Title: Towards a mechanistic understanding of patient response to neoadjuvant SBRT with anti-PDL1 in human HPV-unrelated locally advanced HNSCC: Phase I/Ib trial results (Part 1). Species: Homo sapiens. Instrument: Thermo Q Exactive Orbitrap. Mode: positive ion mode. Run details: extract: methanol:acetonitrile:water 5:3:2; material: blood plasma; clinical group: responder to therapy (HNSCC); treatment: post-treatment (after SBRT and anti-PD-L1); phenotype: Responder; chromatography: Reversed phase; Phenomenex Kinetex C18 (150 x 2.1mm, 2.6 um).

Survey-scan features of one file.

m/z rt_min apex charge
510.186 1.69 5.0e4 -
107.071 1.69 4.9e4 -
160.133 1.69 4.8e4 -
65.425 1.69 4.1e4 -
162.055 1.69 3.5e4 -
136.076 1.70 2.8e5 -
166.026 1.70 2.7e5 -
69.046 1.70 2.1e5 -
152.071 1.70 2.0e5 -
108.045 1.70 1.9e5 -
126.092 1.70 1.7e5 -
293.236 1.70 1.5e5 -
112.040 1.70 1.3e5 -
139.087 1.70 1.2e5 -
174.149 1.70 9.5e4 -
169.086 1.70 9.3e4 -
89.060 1.70 9.2e4 -
151.087 1.70 9.0e4 -
167.070 1.70 8.4e4 -
137.060 1.70 8.1e4 -
172.133 1.70 8.0e4 -
151.075 1.70 8.0e4 -
111.092 1.70 7.8e4 -
95.086 1.70 7.5e4 -
631.192 1.70 6.2e4 -
173.117 1.70 6.2e4 -
165.102 1.70 5.8e4 -
213.123 1.70 5.5e4 -
149.060 1.70 5.5e4 -
141.102 1.70 5.5e4 -
115.087 1.70 5.4e4 -
131.090 1.70 4.8e4 -
140.034 1.70 4.4e4 -
374.099 1.70 4.0e4 -
99.092 1.70 3.9e4 -
166.086 1.70 2.4e5 -
99.045 1.70 2.1e5 -
232.154 1.70 1.7e5 -
146.117 1.70 1.5e5 -
203.066 1.70 1.5e5 -
434.169 1.70 1.3e5 -
100.113 1.70 1.2e5 -
878.280 1.70 1.1e5 -
164.070 1.70 9.1e4 -
172.097 1.70 9.1e4 -
120.081 1.70 8.6e4 -
184.097 1.70 6.5e4 -
98.072 1.70 6.4e4 -
122.071 1.70 6.4e4 -
155.081 1.70 5.8e4 -
140.082 1.70 5.0e4 -
196.097 1.71 2.0e5 -
240.180 1.71 1.9e5 -
556.173 1.71 1.8e5 -
192.138 1.71 1.4e5 -
631.802 1.71 1.1e5 -
124.051 1.71 9.6e4 -
153.091 1.71 8.7e4 -
761.266 1.71 7.8e4 -
287.149 1.71 7.6e4 -
269.210 1.71 7.0e4 -
171.101 1.71 6.9e4 -
179.070 1.71 6.5e4 -
214.123 1.71 6.4e4 -
73.399 1.71 5.6e4 -
208.133 1.71 4.9e4 -
125.108 1.71 4.5e4 -
281.247 1.72 3.8e4 -
256.175 1.72 2.0e5 -
372.022 1.72 1.2e5 -
102.536 1.72 1.2e5 -
150.128 1.72 1.1e5 -
629.152 1.72 8.3e4 -
100.040 1.72 8.3e4 -
203.102 1.72 6.6e4 -
587.193 1.72 6.6e4 -
281.051 1.72 6.5e4 -
435.169 1.72 6.1e4 -
200.092 1.72 3.9e4 -
190.090 1.73 2.4e5 -
206.094 1.73 2.1e5 -
304.174 1.73 1.9e5 -
130.065 1.73 1.9e5 -
170.060 1.73 1.9e5 -
284.206 1.73 1.6e5 -
550.099 1.73 1.1e5 -
298.081 1.73 1.0e5 -
411.172 1.73 9.7e4 -
128.062 1.73 8.3e4 -
332.206 1.73 7.7e4 -
150.055 1.73 7.5e4 -
178.550 1.73 7.3e4 -
241.216 1.73 6.0e4 -
120.056 1.73 4.0e4 -
158.037 1.73 2.0e5 -
195.113 1.73 1.7e5 -
149.071 1.73 1.4e5 -
229.118 1.73 1.3e5 -
72.045 1.73 1.2e5 -
125.082 1.73 7.4e4 -
224.128 1.73 6.6e4 -
126.066 1.73 6.0e4 -
154.050 1.73 5.7e4 -
133.097 1.73 5.5e4 -
223.118 1.73 5.1e4 -
162.076 1.73 4.9e4 -
178.134 1.74 1.7e5 -
133.069 1.74 1.1e5 -
132.068 1.74 9.6e4 -
609.146 1.74 9.2e4 -
168.077 1.74 8.4e4 -
225.043 1.74 6.8e4 -
640.104 1.74 6.0e4 -
120.045 1.74 5.8e4 -
370.023 1.74 5.7e4 -
307.113 1.74 5.6e4 -
196.060 1.74 5.4e4 -
183.113 1.74 4.6e4 -
372.070 1.74 3.9e4 -
279.159 1.74 2.8e5 1
81.521 1.74 2.8e5 -
629.195 1.74 2.3e5 -
355.070 1.74 2.2e5 1
317.084 1.74 2.2e5 -
165.031 1.74 2.2e5 -
630.192 1.74 2.0e5 -
124.087 1.74 1.9e5 -
146.081 1.74 1.9e5 -
629.105 1.74 1.8e5 1
190.071 1.74 1.7e5 -
127.050 1.74 1.5e5 -
255.232 1.74 1.3e5 -
656.225 1.74 1.3e5 -
283.263 1.74 1.2e5 -
175.071 1.74 1.1e5 -
327.201 1.74 1.1e5 -
168.065 1.74 1.1e5 -
143.107 1.74 1.1e5 -
583.207 1.74 1.1e5 -
702.213 1.74 1.0e5 -
145.097 1.74 1.0e5 -
378.041 1.74 9.6e4 -
537.149 1.74 9.6e4 -
481.157 1.74 9.3e4 -
264.181 1.74 9.2e4 -
142.050 1.74 8.5e4 -
131.053 1.74 8.5e4 -
369.025 1.74 8.3e4 -
509.188 1.74 8.2e4 -
299.079 1.74 8.0e4 -
109.522 1.74 6.9e4 -
174.112 1.74 6.3e4 -
200.128 1.74 6.2e4 -
185.056 1.74 6.1e4 -
196.154 1.74 6.1e4 -
634.105 1.74 6.1e4 -
348.013 1.74 6.0e4 -
183.138 1.74 5.9e4 -
391.284 1.74 5.7e4 -
75.101 1.74 5.5e4 -
150.077 1.74 5.3e4 -
667.174 1.74 4.5e4 -
204.123 1.74 3.8e4 -
482.154 1.74 3.8e4 -
195.993 1.75 1.2e5 -
158.096 1.75 9.0e4 -
141.066 1.75 7.8e4 -
115.051 1.75 7.1e4 -
99.081 1.75 7.0e4 -
112.051 1.75 6.6e4 -
167.081 1.75 5.5e4 -
684.201 1.75 5.4e4 -
263.139 1.75 1.2e5 -
97.992 1.75 1.2e5 -
223.988 1.75 1.1e5 -
94.546 1.75 9.4e4 -
145.061 1.75 6.2e4 -
432.280 1.76 2.4e5 -
113.035 1.76 1.1e5 -
137.065 1.76 8.8e4 -
135.102 1.76 7.2e4 -
175.054 1.76 6.3e4 -
130.159 1.76 2.6e5 -
147.076 1.76 2.4e5 -
114.128 1.76 2.1e5 -
476.306 1.76 1.8e5 -
117.066 1.76 5.8e4 -
95.044 1.77 1.1e5 -
164.067 1.77 1.1e5 -
85.085 1.77 1.1e5 -
94.547 1.77 7.9e4 -
204.087 1.77 6.6e4 -
829.821 1.78 2.9e5 -
737.508 1.78 2.5e5 3
737.395 1.78 1.8e5 3
663.958 1.79 2.5e5 -
212.118 1.79 2.4e5 -
241.203 1.79 2.2e5 -
663.858 1.79 1.9e5 -
171.138 1.79 1.4e5 -
171.076 1.79 8.0e4 -
304.212 1.79 2.0e5 -
850.616 1.80 2.0e5 -
292.102 1.80 1.6e5 -
274.092 1.81 2.5e5 -
801.158 1.81 1.9e5 -
878.366 1.84 2.2e5 -
80.050 1.84 1.2e5 -
86.061 1.84 1.2e5 -
227.154 1.84 1.2e5 -
104.071 1.84 1.2e5 -
185.165 1.84 1.1e5 -
179.091 1.84 9.0e4 -
100.040 1.84 8.7e4 -
172.133 1.84 2.0e5 -
389.111 1.84 1.5e5 -
109.102 1.84 1.4e5 -
219.123 1.84 1.4e5 -
373.097 1.84 1.4e5 -
317.084 1.84 1.3e5 -
116.107 1.84 1.2e5 -
176.055 1.84 1.2e5 -
139.050 1.84 1.1e5 -
155.107 1.84 1.0e5 -
237.097 1.84 9.0e4 -
271.165 1.84 8.4e4 -
153.091 1.84 7.9e4 -
169.122 1.84 7.0e4 -
555.176 1.85 1.7e5 -
251.185 1.85 1.7e5 -
337.014 1.85 1.6e5 -
203.066 1.85 1.3e5 -
164.067 1.85 1.2e5 -
125.071 1.85 1.1e5 -
302.020 1.85 1.1e5 -
166.086 1.85 9.4e4 -
287.233 1.85 9.4e4 -
97.992 1.85 8.9e4 -
99.045 1.85 7.9e4 -
122.060 1.85 7.2e4 -
344.014 1.85 1.8e5 -
332.243 1.85 1.7e5 -
110.020 1.85 1.3e5 -
630.192 1.85 1.1e5 -
103.051 1.85 1.1e5 -
171.076 1.85 9.1e4 -
331.044 1.85 8.3e4 -
175.071 1.85 8.0e4 -
111.044 1.85 7.1e4 -
98.061 1.85 6.5e4 -
446.120 1.85 6.1e4 -
206.081 1.86 1.4e5 -
90.092 1.86 1.3e5 -
81.071 1.86 1.3e5 -
102.536 1.86 1.3e5 -
264.180 1.86 1.2e5 -
72.045 1.86 1.0e5 -
90.527 1.86 1.0e5 -
94.546 1.86 1.0e5 -
99.056 1.86 9.9e4 -
332.206 1.86 9.9e4 -
199.180 1.86 9.3e4 -
257.074 1.86 9.3e4 -
329.030 1.86 8.2e4 -
167.998 1.86 8.0e4 -
96.045 1.86 7.9e4 -
95.086 1.86 7.5e4 -
135.080 1.86 6.8e4 -
287.149 1.86 6.6e4 -
125.082 1.86 6.6e4 -
268.104 1.86 2.3e5 -
69.046 1.86 1.8e5 -
83.081 1.86 1.4e5 -
127.112 1.86 1.2e5 -
381.985 1.86 1.2e5 -
111.056 1.86 1.1e5 -
85.067 1.86 9.9e4 -
151.035 1.86 9.6e4 -
144.102 1.86 9.2e4 -
464.191 1.86 8.9e4 -
137.065 1.86 7.6e4 -
117.066 1.86 7.2e4 -
225.060 1.86 6.8e4 -
180.044 1.86 6.6e4 -
298.082 1.86 6.4e4 -
170.081 1.86 6.1e4 -
293.233 1.86 5.7e4 -
112.040 1.86 5.6e4 -
100.113 1.86 5.3e4 -
312.217 1.87 1.8e5 -
378.041 1.87 1.3e5 -
508.188 1.87 1.3e5 -
548.371 1.87 1.0e5 -
112.018 1.87 8.3e4 -
186.222 1.87 7.9e4 -
174.149 1.87 7.1e4 -
194.118 1.87 6.5e4 -
702.212 1.87 6.4e4 -
183.102 1.87 6.1e4 -
168.077 1.87 5.7e4 -
114.559 1.87 5.5e4 -
112.051 1.87 5.3e4 -
342.014 1.87 2.3e5 -
304.175 1.87 1.6e5 -
215.128 1.87 1.2e5 -
454.292 1.87 9.6e4 -
198.149 1.87 8.8e4 -
519.138 1.87 8.8e4 -
657.226 1.87 8.5e4 -
208.039 1.87 8.0e4 -
167.107 1.87 7.4e4 -
135.117 1.87 6.8e4 -
111.092 1.87 6.5e4 -
109.522 1.87 5.5e4 -
479.189 1.87 5.4e4 -
379.793 1.87 4.8e4 -
190.071 1.88 2.0e5 -
302.232 1.88 1.9e5 -
568.339 1.88 1.7e5 -
111.021 1.88 1.7e5 -
464.131 1.88 1.1e5 -
199.169 1.88 1.1e5 -
283.263 1.88 1.1e5 -
149.071 1.88 9.7e4 -
537.149 1.88 7.6e4 -
153.066 1.88 6.4e4 -
139.112 1.88 5.8e4 -
139.075 1.88 5.1e4 -
370.024 1.88 4.7e4 -
165.031 1.88 1.2e5 -
140.070 1.88 8.6e4 -
223.169 1.88 7.8e4 -
108.045 1.88 6.6e4 -
172.097 1.88 4.3e4 -
144.138 1.88 3.3e4 -
75.056 1.89 1.0e5 -
174.012 1.89 7.7e4 -
186.076 1.89 5.5e4 -
508.376 1.89 1.6e5 -
81.046 1.89 1.5e5 -
309.227 1.89 7.5e4 -
290.305 1.89 6.7e4 -
295.930 1.89 6.6e4 -
116.053 1.89 6.5e4 -
149.045 1.89 5.9e4 -
219.174 1.89 5.1e4 -
207.174 1.89 5.0e4 -
85.029 1.89 4.9e4 -
173.078 1.89 4.6e4 -
85.062 1.89 4.3e4 -
133.086 1.89 4.1e4 -
91.055 1.89 4.0e4 -
585.270 1.90 2.1e5 1
582.207 1.90 1.9e5 1
223.988 1.90 1.5e5 -
82.638 1.90 1.5e5 -
83.487 1.90 1.5e5 -
146.060 1.90 1.4e5 -
176.071 1.90 1.3e5 -
656.225 1.90 1.3e5 -
128.107 1.90 1.2e5 -
107.071 1.90 1.2e5 -
380.255 1.90 1.0e5 -
142.123 1.90 1.0e5 -
82.066 1.90 9.5e4 -
89.060 1.90 8.2e4 -
790.558 1.90 7.7e4 -
358.258 1.90 6.5e4 -
207.159 1.90 5.9e4 -
288.160 1.90 5.6e4 -
338.232 1.90 5.5e4 -
593.157 1.90 5.4e4 -
159.084 1.90 5.3e4 -
185.115 1.90 4.9e4 -
281.247 1.90 4.8e4 -
142.086 1.90 4.5e4 -
197.117 1.90 4.4e4 -
239.149 1.90 4.1e4 -
271.227 1.91 7.0e4 -
88.113 1.91 6.4e4 -
212.201 1.91 5.7e4 -
658.224 1.91 5.7e4 -
810.411 1.92 8.3e4 -
299.061 1.92 5.6e4 -
267.185 1.92 5.3e4 -
143.107 1.92 4.5e4 -
369.351 1.92 4.3e4 -
98.072 1.92 4.1e4 -
167.070 1.92 3.8e4 -
171.102 1.92 3.3e4 -
510.355 1.92 2.8e5 1
363.216 1.92 2.0e5 -
328.248 1.92 1.9e5 -
140.011 1.92 1.8e5 -
729.590 1.92 1.8e5 -
155.047 1.92 1.7e5 -
98.985 1.92 1.7e5 -
355.070 1.92 1.7e5 -
542.323 1.92 1.6e5 -
445.120 1.92 1.6e5 -
